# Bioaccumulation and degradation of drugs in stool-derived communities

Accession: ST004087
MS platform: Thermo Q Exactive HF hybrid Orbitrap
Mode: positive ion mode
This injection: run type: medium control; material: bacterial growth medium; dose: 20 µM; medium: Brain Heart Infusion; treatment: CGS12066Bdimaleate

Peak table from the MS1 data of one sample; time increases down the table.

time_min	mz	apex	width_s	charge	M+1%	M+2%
2.44	157.102	1.0e6	2	-	-	-
2.44	401.287	9.5e5	1	-	-	-
2.44	112.103	7.4e5	2	-	-	-
2.44	473.297	6.9e5	2	-	-	-
2.44	238.155	6.9e5	2	-	-	-
2.44	107.071	6.0e5	5	-	-	-
2.44	795.425	5.9e5	2	-	-	-
2.44	235.119	4.9e5	3	-	-	-
2.44	368.230	3.9e5	3	-	-	-
2.44	675.419	3.5e5	3	-	-	-
2.45	619.291	4.3e6	3	1	34	-
2.45	195.161	2.7e6	3	-	-	-
2.45	221.092	2.0e6	3	-	-	-
2.45	74.097	1.5e6	11	-	-	-
2.45	126.103	1.1e6	2	-	-	-
2.45	217.118	7.1e5	3	-	-	-
2.45	382.245	6.0e5	3	-	-	-
2.45	313.143	5.6e5	5	-	-	-
2.45	185.092	5.4e5	2	-	-	-
2.45	120.066	5.2e5	4	-	-	-
2.45	370.174	4.9e5	3	-	-	-
2.45	364.189	4.8e5	3	-	-	-
2.45	329.128	4.1e5	2	-	-	-
2.45	132.096	3.9e5	4	-	-	-
2.45	167.082	3.8e5	4	-	-	-
2.45	444.282	3.5e5	3	-	-	-
2.46	157.097	1.5e6	3	-	-	-
2.46	84.081	8.8e5	5	-	-	-
2.46	300.203	4.5e5	2	-	-	-
2.46	233.113	4.3e5	2	-	-	-
2.46	488.252	4.1e5	3	-	-	-
2.46	229.093	3.7e5	2	-	-	-
2.47	72.488	2.6e6	2	-	-	-
2.47	86.060	1.8e6	2	-	-	-
2.47	652.905	1.6e6	2	-	-	-
2.47	274.176	1.5e6	3	-	-	-
2.47	72.490	1.3e6	3	-	-	-
2.47	155.082	1.2e6	3	-	-	-
2.47	429.271	1.1e6	3	-	-	-
2.47	357.213	1.1e6	3	-	-	-
2.47	163.098	1.1e6	2	-	-	-
2.47	103.087	9.7e5	2	-	-	-
2.47	326.705	8.0e5	2	-	-	-
2.47	72.600	7.3e5	3	-	-	-
2.47	163.102	7.1e5	2	-	-	-
2.47	263.172	6.7e5	2	-	-	-
2.47	254.114	5.9e5	2	-	-	-
2.47	198.124	5.7e5	3	-	-	-
2.47	130.050	5.1e5	3	-	-	-
2.47	229.118	4.5e5	3	-	-	-
2.47	182.985	4.1e5	3	-	-	-
2.47	84.266	4.1e5	2	-	-	-
2.47	163.349	3.7e5	2	-	-	-
2.47	411.260	4.2e6	3	1	21	-
2.47	378.202	3.7e6	3	1	20	-
2.47	286.176	3.5e6	3	1	15	-
2.47	472.277	2.0e6	3	1	19	-
2.47	330.203	2.0e6	3	1	18	-
2.47	546.292	1.9e6	2	1	30	-
2.47	270.156	1.5e6	5	1	16	-
2.47	449.240	1.3e6	3	-	-	-
2.47	367.150	1.2e6	2	-	-	-
2.47	470.298	1.1e6	4	1	27	-
2.47	289.140	1.1e6	2	-	-	-
2.47	698.409	1.0e6	3	1	42	-
2.47	158.081	9.5e5	2	-	-	-
2.47	365.192	7.8e5	3	-	-	-
2.47	218.102	7.3e5	2	-	-	-
2.47	415.255	7.1e5	4	-	-	-
2.47	201.123	7.0e5	3	-	-	-
2.47	525.305	6.1e5	2	-	-	-
2.47	359.229	6.1e5	4	-	-	-
2.47	350.173	5.1e5	2	-	-	-
2.47	176.092	4.8e5	2	-	-	-
2.47	723.440	4.6e5	2	-	-	-
2.47	118.597	4.1e5	3	-	-	-
2.47	226.082	3.8e5	3	-	-	-
2.47	397.245	3.5e5	2	-	-	-
2.47	289.118	3.5e5	3	-	-	-
2.47	103.055	3.4e5	4	-	-	-
2.48	659.340	4.3e6	2	1	43	8
2.48	780.390	3.4e6	2	1	33	-
2.48	130.086	2.7e6	2	-	-	-
2.48	181.097	2.6e6	2	1	11	-
2.48	245.124	1.6e6	2	-	-	-
2.48	187.108	1.4e6	2	-	-	-
2.48	373.245	1.4e6	4	-	-	-
2.48	245.150	1.2e6	2	-	-	-
2.48	262.119	1.2e6	2	-	-	-
2.48	141.066	1.1e6	2	-	-	-
2.48	310.174	8.9e5	2	-	-	-
2.48	620.272	7.6e5	1	-	-	-
2.48	74.931	6.2e5	1	-	-	-
2.48	446.261	4.4e5	2	-	-	-
2.48	312.192	4.2e5	2	-	-	-
2.48	294.155	4.0e5	2	-	-	-
2.48	506.298	3.4e5	2	-	-	-
2.49	686.399	2.8e6	3	1	38	9
2.49	245.161	2.1e6	2	-	-	-
2.49	681.322	1.4e6	4	-	-	-
2.49	328.139	1.3e6	2	1	16	-
2.49	122.064	8.9e5	2	-	-	-
2.49	354.200	7.7e5	3	-	-	-
2.49	224.176	7.6e5	2	-	-	-
2.49	311.122	7.2e5	1	-	-	-
2.49	105.037	5.1e5	2	-	-	-
2.49	156.077	5.0e5	2	-	-	-
2.49	588.303	4.6e5	2	1	30	-
2.49	225.121	3.9e6	2	-	-	-
2.49	551.300	2.1e6	2	2	62	-
2.49	222.121	1.1e6	2	-	-	-
2.49	89.071	1.1e6	2	-	-	-
2.49	181.058	8.9e5	1	-	-	-
2.49	562.291	8.2e5	2	-	-	-
2.49	183.113	7.5e5	3	-	-	-
2.49	134.113	7.0e5	2	-	-	-
2.50	247.103	1.9e6	4	-	-	-
2.50	243.134	1.8e6	3	1	9	-
2.50	124.087	1.4e6	2	-	-	-
2.50	525.267	1.2e6	3	1	29	-
2.50	730.363	1.1e6	3	-	-	-
2.50	607.275	1.1e6	3	2	80	-
2.50	641.270	7.5e5	3	2	65	-
2.50	259.103	7.2e5	2	-	-	-
2.50	383.078	7.0e5	3	-	-	-
2.50	245.090	6.9e5	3	-	-	-
2.50	165.014	5.6e5	5	-	-	-
2.50	798.349	4.5e5	2	1	49	-
2.50	146.165	3.5e5	2	-	-	-
2.51	245.051	3.0e6	2	-	-	-
2.51	381.026	1.3e6	2	-	-	-
2.51	315.090	1.2e6	3	-	-	-
2.51	547.249	1.1e6	3	1	30	-
2.51	350.121	7.8e5	3	-	-	-
2.51	267.072	7.5e5	2	-	-	-
2.51	201.087	6.8e5	2	-	-	-
2.51	335.059	5.6e5	2	-	-	-
2.51	675.263	5.0e5	2	2	63	-
2.51	709.256	3.8e5	2	-	-	-
2.51	372.103	3.4e5	2	-	-	-
2.51	455.225	3.3e5	2	-	-	-
2.51	362.020	3.2e6	2	1	13	-
2.51	313.038	1.9e6	2	1	10	-
2.51	634.876	1.5e6	4	-	-	-
2.51	165.055	9.1e5	3	-	-	-
2.51	87.044	8.4e5	1	-	-	-
2.51	449.013	5.7e5	2	-	-	-
2.51	569.231	5.6e5	2	-	-	-
2.51	215.127	5.2e5	3	-	-	-
2.51	565.982	3.6e5	2	-	-	-
2.52	434.000	4.6e6	2	-	-	-
2.52	498.901	3.8e6	3	1	9	-
2.52	501.988	2.6e6	2	-	-	-
2.52	566.889	2.5e6	3	1	13	-
2.52	294.032	2.0e6	2	1	15	-
2.52	569.975	1.5e6	2	-	-	-
2.52	702.864	1.2e6	3	-	-	-
2.52	637.962	1.1e6	2	-	-	-
2.52	136.076	1.0e6	4	-	-	-
2.52	301.111	9.7e5	2	-	-	-
2.52	430.008	8.1e5	2	-	-	-
2.52	770.851	7.6e5	3	-	-	-
2.52	705.950	7.1e5	2	-	-	-
2.52	573.060	6.6e5	2	-	-	-
2.52	838.839	6.3e5	3	-	-	-
2.52	105.043	5.9e5	4	-	-	-
2.52	505.073	5.5e5	2	-	-	-
2.52	773.936	5.1e5	2	-	-	-
2.52	369.099	5.0e5	2	-	-	-
2.52	497.995	4.9e5	2	-	-	-
2.52	203.077	4.7e5	2	-	-	-
2.52	703.304	4.7e5	4	-	-	-
2.52	641.048	4.7e5	2	-	-	-
2.52	523.212	4.0e5	2	-	-	-
2.52	841.924	3.9e5	2	-	-	-
2.52	236.112	3.8e5	3	-	-	-
2.52	637.218	3.3e5	2	-	-	-
2.53	126.137	3.8e6	3	-	-	-
2.53	185.115	2.0e6	5	-	-	-
2.53	236.072	1.7e6	4	-	-	-
2.53	170.100	1.2e6	2	-	-	-
2.53	176.066	1.1e6	3	-	-	-
2.53	437.086	1.0e6	2	-	-	-
2.53	80.131	9.3e5	2	-	-	-
2.53	132.003	7.4e5	2	-	-	-
2.53	163.047	4.2e5	2	-	-	-
2.53	218.152	3.6e5	5	-	-	-
2.53	146.118	4.7e6	4	1	7	-
2.53	117.074	3.0e6	1	-	-	-
2.53	369.062	1.5e6	2	-	-	-
2.53	206.040	9.5e5	2	-	-	-
2.53	399.235	9.4e5	3	-	-	-
2.53	345.101	7.3e5	3	-	-	-
2.53	394.159	5.7e5	3	-	-	-
2.53	437.050	5.6e5	2	-	-	-
2.53	541.168	5.3e5	2	-	-	-
2.53	398.128	5.2e5	3	-	-	-
2.53	331.086	5.0e5	2	-	-	-
2.53	338.119	4.5e5	2	-	-	-
2.53	449.050	4.1e5	2	-	-	-
2.53	413.088	3.7e5	3	-	-	-
2.53	351.997	3.5e5	2	-	-	-
2.54	233.087	4.7e6	3	1	8	-
2.54	301.075	2.6e6	2	-	-	-
2.54	377.976	2.5e6	2	-	-	-
2.54	296.009	1.9e6	2	-	-	-
2.54	445.964	1.7e6	2	-	-	-
2.54	497.205	1.7e6	3	1	24	-
2.54	513.951	1.1e6	2	-	-	-
2.54	521.160	1.0e6	2	-	-	-
2.54	216.022	9.9e5	2	-	-	-
2.54	313.075	7.6e5	2	-	-	-
2.54	263.098	7.3e5	3	-	-	-
2.54	581.939	6.9e5	1	-	-	-
2.54	381.062	6.6e5	2	-	-	-
2.54	284.009	6.2e5	2	-	-	-
2.54	340.185	5.4e5	4	-	-	-
2.54	589.147	5.2e5	2	-	-	-
2.54	519.186	4.9e5	2	-	-	-
2.54	513.232	4.2e5	3	-	-	-
2.54	274.028	3.9e5	2	-	-	-
2.54	402.124	3.8e5	2	-	-	-
2.54	271.067	3.4e5	2	-	-	-
2.55	148.035	2.8e6	2	-	-	-
2.55	475.223	2.7e6	3	1	28	-
2.55	228.022	2.6e6	2	-	-	-
2.55	499.178	1.7e6	2	-	-	-
2.55	180.074	1.4e6	3	-	-	-
2.55	277.114	1.3e6	3	-	-	-
2.55	376.187	1.1e6	5	-	-	-
2.55	318.202	8.7e5	3	-	-	-
2.55	274.176	8.6e5	4	-	-	-
2.55	491.250	7.8e5	4	1	37	-
2.55	402.235	7.5e5	6	-	-	-
2.55	363.997	6.2e5	2	-	-	-
2.55	555.245	5.6e5	7	-	-	-
2.55	275.062	5.4e5	2	-	-	-
2.55	252.096	4.4e5	3	-	-	-
2.55	373.159	3.6e5	3	-	-	-
2.55	431.984	3.5e5	2	-	-	-
2.55	477.196	4.6e6	3	1	22	-
2.55	311.059	1.7e6	2	-	-	-
2.55	249.085	1.0e6	4	-	-	-
2.55	209.092	9.3e5	3	-	-	-
2.55	316.187	9.2e5	7	-	-	-
2.55	380.143	8.5e5	3	-	-	-
2.55	379.047	7.0e5	2	-	-	-
2.55	330.140	6.9e5	3	-	-	-
2.55	215.040	6.0e5	2	-	-	-
2.55	648.263	5.4e5	2	-	-	-
2.55	150.998	4.1e5	2	-	-	-
2.55	299.059	4.1e5	2	-	-	-
2.55	597.289	4.1e5	2	-	-	-
2.55	528.303	3.9e5	3	-	-	-
2.55	265.060	3.9e5	2	-	-	-
2.55	372.113	3.7e5	2	-	-	-
2.55	384.113	3.6e5	5	-	-	-
2.55	187.113	3.5e5	2	-	-	-
2.56	184.095	3.0e6	3	-	-	-
2.56	247.080	2.6e6	4	-	-	-
2.56	325.038	2.6e6	2	-	-	-
2.56	530.234	1.7e6	3	-	-	-
2.56	626.280	1.3e6	3	1	29	-
2.56	255.132	1.3e6	6	-	-	-
2.56	393.026	1.0e6	2	-	-	-
2.56	186.087	8.4e5	3	-	-	-
2.56	372.177	7.2e5	3	-	-	-
2.56	173.092	6.6e5	4	-	-	-
2.56	356.180	5.4e5	4	-	-	-
2.56	374.229	5.0e5	3	-	-	-
2.56	552.216	4.7e5	2	-	-	-
2.56	536.269	4.3e5	3	-	-	-
2.56	290.109	4.1e5	5	-	-	-
2.56	351.128	3.7e5	4	-	-	-
2.57	69.034	3.8e6	3	-	-	-
2.57	205.068	2.5e6	2	-	-	-
2.57	221.096	2.3e6	4	-	-	-
2.57	227.103	2.0e6	3	1	20	-
2.57	303.056	1.9e6	2	-	-	-
2.57	199.108	1.8e6	3	-	-	-
2.57	167.082	1.7e6	3	-	-	-
2.57	501.219	1.4e6	2	-	-	-
2.57	514.288	1.3e6	3	-	-	-
2.57	272.161	1.2e6	3	-	-	-
2.57	225.035	1.2e6	3	-	-	-
2.57	571.273	1.1e6	2	-	-	-
2.57	231.098	1.0e6	2	-	-	-
2.57	126.022	9.9e5	2	-	-	-
2.57	593.254	8.7e5	2	-	-	-
2.57	153.066	7.5e5	3	-	-	-
2.57	523.201	6.7e5	2	-	-	-
2.57	271.040	6.4e5	3	-	-	-
2.57	382.195	6.4e5	3	-	-	-
2.57	80.050	6.3e5	3	-	-	-
2.57	467.175	6.2e5	4	-	-	-
2.57	143.118	6.0e5	3	-	-	-
2.57	328.151	5.8e5	2	-	-	-
2.57	197.053	4.9e5	2	-	-	-
2.57	429.198	4.8e5	2	-	-	-
2.57	344.146	4.1e5	2	-	-	-
2.57	288.107	4.0e6	2	-	-	-
2.57	354.077	3.3e6	2	-	-	-
2.57	316.137	2.5e6	4	-	-	-
2.57	433.243	2.4e6	4	-	-	-
2.57	101.060	2.3e6	3	-	-	-
2.57	100.076	2.1e6	4	-	-	-
2.57	358.161	1.9e6	3	-	-	-
2.57	138.053	1.8e6	2	-	-	-
2.57	117.068	1.6e6	2	-	-	-
2.57	84.081	1.5e6	4	-	-	-
2.57	360.213	1.5e6	3	-	-	-
2.57	279.134	1.3e6	4	-	-	-
2.57	277.090	1.1e6	2	-	-	-
2.57	628.330	1.1e6	2	-	-	-
2.57	326.169	8.6e5	4	-	-	-
2.57	499.220	8.5e5	2	-	-	-
2.57	445.193	7.2e5	4	1	39	-
2.57	650.312	7.0e5	2	-	-	-
2.57	244.093	7.0e5	3	-	-	-
2.57	68.050	6.7e5	3	-	-	-
2.57	338.170	6.7e5	4	-	-	-
2.57	358.197	6.6e5	5	-	-	-
2.57	166.135	6.6e5	3	-	-	-
2.57	518.246	6.2e5	3	-	-	-
2.57	418.145	6.0e5	2	-	-	-
2.57	405.213	6.0e5	2	-	-	-
2.57	431.189	5.7e5	2	-	-	-
2.57	324.059	5.7e5	2	-	-	-
2.57	348.160	5.7e5	2	-	-	-
2.57	244.079	5.2e5	2	-	-	-
2.57	224.092	5.0e5	4	-	-	-
2.57	318.148	5.0e5	4	-	-	-
2.57	546.259	4.7e5	2	-	-	-
2.57	389.240	3.7e5	2	-	-	-
2.57	644.304	3.3e5	3	-	-	-
2.58	312.153	2.8e6	2	-	-	-
2.58	371.229	2.7e6	2	1	21	-
2.58	229.118	2.6e6	2	-	-	-
2.58	327.117	1.6e6	2	-	-	-
2.58	365.180	1.5e6	3	-	-	-
2.58	128.071	1.2e6	9	-	-	-
2.58	326.182	1.1e6	2	-	-	-
2.58	553.335	1.1e6	3	1	36	-
2.58	379.195	9.8e5	2	-	-	-
2.58	198.097	8.8e5	4	-	-	-
2.58	450.233	8.4e5	2	-	-	-
2.58	477.238	8.0e5	2	-	-	-
2.58	245.150	8.0e5	4	-	-	-
2.58	275.101	7.9e5	2	-	-	-
2.58	510.233	6.7e5	2	-	-	-
2.58	575.317	6.4e5	2	-	-	-
2.58	383.229	4.8e5	2	-	-	-
2.58	212.092	4.8e5	4	-	-	-
2.58	351.165	4.8e5	5	-	-	-
2.58	395.191	4.5e5	4	-	-	-
2.58	273.145	3.8e5	5	-	-	-
2.58	462.234	3.7e5	5	-	-	-
2.58	254.161	3.6e5	4	-	-	-
2.59	706.375	4.2e6	2	1	40	-
2.59	329.182	2.8e6	5	1	13	-
2.59	295.129	2.8e6	2	-	-	-
2.59	281.075	2.2e6	2	-	-	-
2.59	148.097	1.9e6	3	-	-	-
2.59	607.307	1.5e6	2	-	-	-
2.59	557.819	1.5e6	2	2	44	-
2.59	359.229	1.5e6	3	-	-	-
2.59	354.165	1.5e6	2	-	-	-
2.59	276.144	1.4e6	3	-	-	-
2.59	325.149	1.4e6	2	-	-	-
2.59	378.128	1.3e6	2	-	-	-
2.59	381.211	1.2e6	2	-	-	-
2.59	236.998	1.1e6	2	-	-	-
2.59	342.164	1.1e6	3	-	-	-
2.59	174.087	1.1e6	3	-	-	-
2.59	368.180	9.4e5	4	-	-	-
2.59	463.217	8.3e5	2	-	-	-
2.59	339.165	7.0e5	4	-	-	-
2.59	116.095	6.8e5	4	-	-	-
2.59	280.129	6.2e5	2	-	-	-
2.59	329.219	6.1e5	2	-	-	-
2.59	561.286	6.0e5	2	-	-	-
2.59	160.097	5.6e5	3	-	-	-
2.59	235.119	5.4e5	4	-	-	-
2.59	380.182	5.2e5	2	-	-	-
2.59	452.249	5.0e5	2	-	-	-
2.59	206.102	4.4e5	2	-	-	-
2.59	220.131	3.7e5	4	-	-	-
2.59	353.180	3.7e5	6	-	-	-
2.59	253.119	4.6e6	2	1	11	-
2.59	144.102	4.6e6	2	1	9	-
2.59	488.251	4.0e6	3	1	28	-
2.59	356.145	3.6e6	2	1	16	-
2.59	346.198	3.2e6	2	-	-	-
2.59	690.344	2.2e6	2	1	35	-
2.59	310.176	1.9e6	2	-	-	-
2.59	728.305	1.6e6	3	1	45	-
2.59	213.123	1.5e6	5	-	-	-
2.59	330.166	1.5e6	2	-	-	-
2.59	330.130	1.4e6	2	-	-	-
2.59	472.205	1.2e6	2	-	-	-
